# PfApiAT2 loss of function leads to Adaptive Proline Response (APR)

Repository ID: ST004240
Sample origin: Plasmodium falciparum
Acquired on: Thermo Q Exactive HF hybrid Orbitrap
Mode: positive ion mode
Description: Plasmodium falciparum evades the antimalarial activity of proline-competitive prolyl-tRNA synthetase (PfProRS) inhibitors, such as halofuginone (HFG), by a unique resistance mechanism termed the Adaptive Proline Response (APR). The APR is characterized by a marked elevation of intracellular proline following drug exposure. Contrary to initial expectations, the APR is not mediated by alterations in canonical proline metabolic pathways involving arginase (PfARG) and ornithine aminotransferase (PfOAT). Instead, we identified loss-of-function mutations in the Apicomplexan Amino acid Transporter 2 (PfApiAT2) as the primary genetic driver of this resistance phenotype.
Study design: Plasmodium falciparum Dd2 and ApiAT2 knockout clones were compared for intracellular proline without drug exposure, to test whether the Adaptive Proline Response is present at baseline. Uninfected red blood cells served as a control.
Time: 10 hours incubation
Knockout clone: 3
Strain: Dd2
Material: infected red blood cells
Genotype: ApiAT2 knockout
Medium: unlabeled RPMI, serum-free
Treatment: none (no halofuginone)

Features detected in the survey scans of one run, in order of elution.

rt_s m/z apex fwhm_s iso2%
675 268.025 4.4e5 12 -
675 112.112 1.8e6 7 -
675 203.047 5.9e5 10 -
675 187.218 3.2e5 25 -
675 214.079 4.4e5 7 -
676 149.023 4.8e5 182 -
676 298.187 4.5e5 7 -
678 72.081 1.9e6 2 -
678 104.107 1.1e6 6 -
678 72.081 1.8e6 3 -
679 214.100 4.0e5 5 -
680 146.172 3.2e5 3 -
680 184.065 1.7e6 4 -
682 214.079 4.1e5 8 -
682 186.213 5.0e5 14 -
682 129.102 4.8e5 7 -
683 185.071 5.6e5 8 -
683 83.060 2.9e5 4 -
683 214.081 3.5e5 5 -
684 74.095 3.0e5 2 -
684 189.150 2.9e5 2 -
684 184.065 1.3e6 6 -
685 146.160 4.4e5 8 -
685 214.099 3.9e5 8 -
685 102.128 1.4e6 3 -
686 130.086 1.9e6 3 -
687 190.157 6.3e5 5 -
687 84.081 2.8e5 5 -
687 102.128 1.4e6 1 -
687 83.060 2.9e5 2 -
687 184.065 8.2e5 13 -
687 161.165 4.8e5 11 -
687 89.060 2.9e5 142 -
688 102.128 1.3e6 2 -
688 184.066 5.9e5 3 -
689 83.060 3.1e5 3 -
689 214.647 6.7e5 5 -
689 186.213 4.5e5 6 -
689 72.081 1.7e6 2 -
690 214.081 3.5e5 3 -
690 187.218 2.8e5 4 -
690 72.081 1.7e6 3 -
690 214.099 4.6e5 19 -
692 184.066 3.6e5 8 -
692 102.128 1.5e6 3 -
692 118.086 1.2e6 3 -
693 112.112 1.7e6 15 -
693 72.081 2.1e6 2 -
693 118.086 1.4e6 2 -
693 214.079 3.8e5 7 -
695 634.597 2.8e5 1 -
695 72.081 1.8e6 1 -
695 214.079 4.6e5 22 -
695 214.081 3.9e5 6 -
696 186.213 5.2e5 9 -
696 146.159 5.1e5 5 -
696 634.347 3.1e5 3 -
696 118.086 1.3e6 3 -
697 186.213 4.6e5 4 -
697 252.163 1.9e6 5 -
698 102.128 1.4e6 2 -
698 118.086 1.2e6 1 -
698 186.213 5.8e5 6 -
699 146.159 5.4e5 2 -
700 179.627 3.2e5 7 -
700 118.086 1.3e6 3 -
700 147.612 3.0e5 4 -
700 102.128 1.4e6 1 -
701 141.958 1.0e6 4 -
701 229.154 3.3e5 3 -
701 359.255 3.8e5 6 -
701 112.051 2.9e5 5 -
702 112.112 1.6e6 2 -
702 214.100 4.4e5 25 -
702 186.230 5.1e5 33 -
703 489.114 2.1e6 6 -
703 163.133 2.0e6 11 -
703 146.159 4.7e5 6 -
703 118.086 1.2e6 3 -
703 186.214 4.5e5 2 -
705 215.088 2.8e5 2 -
705 72.081 1.8e6 2 -
705 125.986 1.1e6 3 -
705 75.100 6.9e5 2 -
706 102.128 1.4e6 2 -
707 118.086 1.4e6 2 -
707 125.986 1.2e6 5 -
707 186.213 5.2e5 12 -
707 72.081 1.8e6 4 -
707 112.112 1.5e6 4 -
708 102.128 1.4e6 3 -
708 118.086 1.4e6 2 -
709 112.112 1.2e6 2 -
709 118.086 1.4e6 4 -
709 146.159 4.4e5 6 -
710 163.133 2.0e6 11 -
710 72.081 1.6e6 3 -
710 187.218 3.0e5 2 -
711 146.159 4.6e5 7 -
711 186.213 5.3e5 3 -
712 112.112 1.2e6 3 -
712 343.706 3.0e5 5 -
712 124.087 4.8e5 9 -
713 102.128 1.5e6 3 -
713 72.081 1.4e6 1 -
713 187.218 2.9e5 1 -
713 118.086 1.4e6 3 -
714 75.100 7.3e5 2 -
714 146.159 4.3e5 6 -
716 102.128 1.4e6 3 -
716 118.086 1.2e6 3 -
716 72.081 1.5e6 2 -
716 125.986 1.1e6 5 -
716 185.630 1.5e6 5 -
716 112.112 1.4e6 4 -
716 186.214 4.9e5 3 -
716 187.218 3.0e5 3 -
717 186.213 5.5e5 10 -
718 72.081 1.5e6 2 -
718 102.128 1.4e6 1 -
719 185.630 1.2e6 2 -
719 112.112 1.2e6 3 -
719 72.081 1.0e6 2 -
719 215.088 3.4e5 11 -
721 102.128 1.3e6 2 -
721 186.218 9.1e5 3 -
721 344.065 5.7e5 7 -
721 214.100 3.7e5 3 -
721 473.119 2.6e6 7 -
721 112.112 1.2e6 5 -
721 186.229 4.2e5 24 -
721 125.986 1.1e6 7 -
721 187.218 3.2e5 4 -
722 72.081 1.4e6 2 -
722 112.051 5.2e5 7 -
722 474.123 4.3e5 6 -
723 163.133 1.9e6 11 -
723 72.081 1.5e6 3 -
723 186.213 5.7e5 17 -
724 118.086 1.3e6 4 -
724 75.100 7.0e5 2 -
725 102.128 1.4e6 1 -
725 124.087 4.2e5 12 -
725 239.106 3.7e5 1 -
725 146.159 3.8e5 9 -
726 112.112 1.1e6 3 -
726 125.986 1.0e6 5 -
726 118.065 8.4e5 14 -
726 72.081 1.4e6 4 -
727 214.100 4.5e5 39 -
729 104.107 8.5e5 3 -
730 118.086 1.3e6 3 -
730 125.986 9.4e5 2 -
730 83.060 3.8e5 70 -
730 705.713 3.2e5 4 -
730 102.128 1.4e6 2 -
730 72.081 1.3e6 4 -
730 146.159 3.6e5 5 -
731 112.112 9.8e5 3 -
731 124.087 3.8e5 8 -
732 102.128 1.3e6 2 -
732 125.986 9.9e5 2 -
733 163.133 1.9e6 7 -
733 141.958 8.0e5 4 -
735 146.160 3.5e5 1 -
735 102.128 1.2e6 2 -
736 186.214 4.6e5 11 -
736 72.081 1.5e6 4 -
736 125.986 1.2e6 5 -
736 112.112 1.1e6 6 -
739 146.159 3.5e5 6 -
739 118.086 1.2e6 7 -
740 72.081 1.6e6 3 -
740 102.128 1.4e6 2 -
740 112.112 1.1e6 4 -
740 186.213 4.9e5 6 -
740 163.133 2.0e6 14 -
742 72.081 1.2e6 2 -
742 112.112 9.9e5 5 -
743 125.986 9.7e5 2 -
743 186.230 5.2e5 29 -
744 186.213 4.6e5 5 -
745 72.081 1.2e6 5 -
747 104.107 1.6e6 1 -
747 118.086 1.2e6 11 -
747 186.214 4.5e5 2 -
747 141.958 1.2e6 11 -
747 186.213 4.8e5 7 -
747 146.159 3.1e5 8 -
748 124.087 4.2e5 18 -
749 102.128 1.4e6 10 -
749 72.081 1.2e6 3 -
749 112.112 9.4e5 3 -
749 118.065 7.7e5 10 -
749 186.230 4.6e5 13 -
749 146.171 3.2e5 74 -
749 146.160 3.0e5 7 -
749 159.969 8.4e5 10 -
750 182.985 1.6e6 9 -
750 141.958 2.2e6 2 8
750 144.982 6.5e5 11 44
751 163.133 2.1e6 12 -
751 112.112 8.6e5 2 -
753 141.958 1.7e6 5 -
753 72.081 1.2e6 2 -
754 118.086 1.2e6 6 -
754 112.112 8.5e5 3 -
754 72.081 1.0e6 1 -
755 239.106 3.1e5 2 -
755 186.230 4.7e5 12 -
756 216.096 2.9e5 24 -
757 72.081 1.1e6 3 -
758 131.162 6.2e5 7 -
758 186.213 5.6e5 15 -
758 146.159 3.6e5 7 -
759 102.128 1.4e6 3 -
759 72.081 1.2e6 2 -
759 125.986 1.1e6 19 -
759 112.112 9.5e5 4 -
759 107.070 4.3e5 16 -
759 146.159 3.1e5 6 -
760 102.128 1.3e6 2 -
760 141.958 7.9e5 16 -
761 214.079 4.9e5 126 -
761 112.112 9.4e5 6 -
762 118.086 1.2e6 5 -
762 131.163 4.3e5 2 -
762 104.107 7.8e5 2 -
762 72.081 1.0e6 2 -
762 124.087 4.2e5 5 -
763 214.100 4.0e5 5 -
764 163.133 1.9e6 6 -
764 102.128 1.2e6 3 -
764 72.081 1.1e6 2 -
764 186.230 4.5e5 9 -
766 760.422 8.6e5 5 -
766 214.081 5.0e5 64 -
766 684.581 3.7e5 5 -
766 760.645 6.6e5 5 -
766 760.867 3.8e5 5 -
766 72.081 1.2e6 3 -
766 186.213 4.4e5 5 -
766 125.986 1.1e6 10 -
766 118.065 8.5e5 7 -
766 684.781 4.0e5 3 -
767 102.128 1.1e6 2 -
767 760.311 5.9e5 6 -
767 760.979 2.9e5 2 -
767 760.756 4.9e5 5 -
767 760.200 3.7e5 5 -
768 760.533 9.0e5 6 -
768 186.213 4.8e5 7 -
768 112.112 7.3e5 2 -
768 684.481 4.4e5 4 -
768 215.088 3.0e5 3 -
768 102.128 1.2e6 4 -
769 72.081 1.0e6 2 -
770 163.133 1.9e6 5 -
771 239.106 1.4e6 1 -
771 112.112 8.5e5 4 -
772 102.128 1.2e6 4 -
773 186.214 4.8e5 2 -
773 146.160 3.1e5 2 -
774 147.168 3.0e6 1 -
774 72.081 1.1e6 2 -
774 186.213 4.5e5 13 -
774 146.159 2.9e5 15 -
774 147.168 3.1e6 2 -
774 112.112 7.9e5 3 -
774 216.095 3.2e5 2 -
775 118.086 1.1e6 4 -
775 107.070 4.7e5 36 -
775 124.087 3.3e5 11 -
775 163.133 1.9e6 5 -
776 118.065 7.8e5 7 -
776 72.081 1.2e6 2 -
777 186.230 4.9e5 21 -
777 187.218 2.8e5 3 -
777 125.986 1.0e6 6 -
777 216.096 3.1e5 21 -
778 75.100 6.2e5 2 -
778 186.213 5.1e5 11 -
779 102.128 1.2e6 4 -
779 72.081 1.1e6 3 -
779 147.168 2.8e6 1 -
779 112.112 9.0e5 2 -
779 124.087 3.5e5 3 -
780 163.133 1.9e6 3 -
780 72.081 1.0e6 2 -
784 163.133 1.9e6 6 -
784 102.128 1.2e6 4 -
785 186.213 5.3e5 13 -
785 72.081 1.1e6 2 -
786 72.081 1.1e6 4 -
786 102.128 1.2e6 6 -
787 112.112 9.2e5 2 -
787 186.230 5.3e5 25 -
787 124.087 4.0e5 10 -
787 187.218 3.0e5 5 -
787 118.065 7.8e5 12 -
788 163.133 1.8e6 3 -
789 118.065 7.3e5 2 -
789 186.213 5.3e5 12 -
790 125.986 9.8e5 5 -
791 118.086 1.1e6 3 -
791 141.958 8.7e5 18 -
791 187.218 2.9e5 2 -
792 102.128 1.1e6 1 -
792 124.087 3.0e5 3 -
793 75.100 7.0e5 1 -
793 118.065 6.2e5 2 -
794 187.218 2.8e5 3 -
794 202.216 2.7e6 317 -
794 72.081 1.0e6 1 -
794 112.112 8.5e5 11 -
794 217.107 5.2e5 141 -
794 124.087 4.1e5 6 -
794 83.060 3.2e5 63 -
796 186.214 4.8e5 2 -
796 102.128 1.2e6 2 -
796 186.213 4.8e5 6 -
797 141.958 8.8e5 4 -
797 125.986 9.3e5 2 -
797 75.100 7.3e5 5 -
798 102.128 1.2e6 3 -
798 118.086 1.1e6 8 -
798 147.168 2.5e6 1 -
799 72.081 9.6e5 3 -
799 131.162 6.2e5 25 -
800 214.098 4.1e5 20 -
800 279.686 2.3e6 9 -
800 186.213 5.3e5 4 -
801 75.100 6.8e5 1 -
801 118.086 1.1e6 1 -
801 125.986 9.6e5 5 -
801 158.154 4.1e5 143 -
801 141.958 8.6e5 4 -
801 187.218 3.1e5 3 -
802 186.213 5.4e5 6 -
802 75.100 7.6e5 2 -
804 118.086 1.0e6 2 -
804 102.128 1.3e6 5 -
804 125.986 8.8e5 7 -
804 112.112 7.8e5 5 -
805 118.086 1.1e6 2 -
805 118.065 7.5e5 91 -
805 72.081 9.1e5 4 -
805 102.128 1.2e6 3 -
805 216.096 2.8e5 34 -
807 72.081 9.0e5 4 -
807 118.086 1.1e6 2 -
807 186.214 5.3e5 4 -
808 187.218 3.0e5 4 -
808 215.088 3.3e5 3 -
809 163.133 1.8e6 9 -
809 102.128 1.3e6 2 -
809 112.112 7.2e5 16 -
809 186.213 5.1e5 4 -
810 141.958 1.1e6 12 -
810 144.982 4.5e5 31 -
810 118.086 1.0e6 2 -
810 186.230 5.5e5 25 -
811 118.086 1.1e6 3 -
811 186.213 5.3e5 7 -
811 124.087 3.3e5 14 -
812 72.081 9.4e5 2 -
812 72.081 8.5e5 1 -
813 72.081 9.0e5 2 -
814 147.168 2.4e6 9 -
814 212.074 3.3e5 141 -
814 141.958 1.8e6 7 6
814 118.086 1.1e6 2 -
816 203.223 1.6e6 58 -
816 102.128 1.3e6 5 -
816 72.081 1.0e6 2 -
816 118.086 1.0e6 3 -
817 186.215 5.2e5 6 -
817 163.133 1.9e6 8 -
817 72.081 8.1e5 2 -
817 186.213 5.1e5 11 -
817 74.098 3.6e5 1 -
818 215.088 3.2e5 2 -
819 102.128 1.2e6 2 -
819 124.087 3.2e5 7 -
820 72.081 7.8e5 1 -
821 102.128 1.1e6 5 -
821 72.081 6.5e5 3 -
821 125.986 9.6e5 22 -
822 104.107 1.4e6 2 -
822 186.213 3.6e5 5 -
825 721.478 3.0e5 2 -
827 798.207 5.4e5 1 -
827 758.197 3.0e5 1 -
827 722.287 3.4e5 4 -
827 796.210 3.1e5 1 -
828 722.380 4.7e5 3 -
828 758.399 5.5e5 5 -
829 765.450 5.8e5 2 -
829 689.454 4.0e5 1 -
829 755.099 3.2e5 2 -
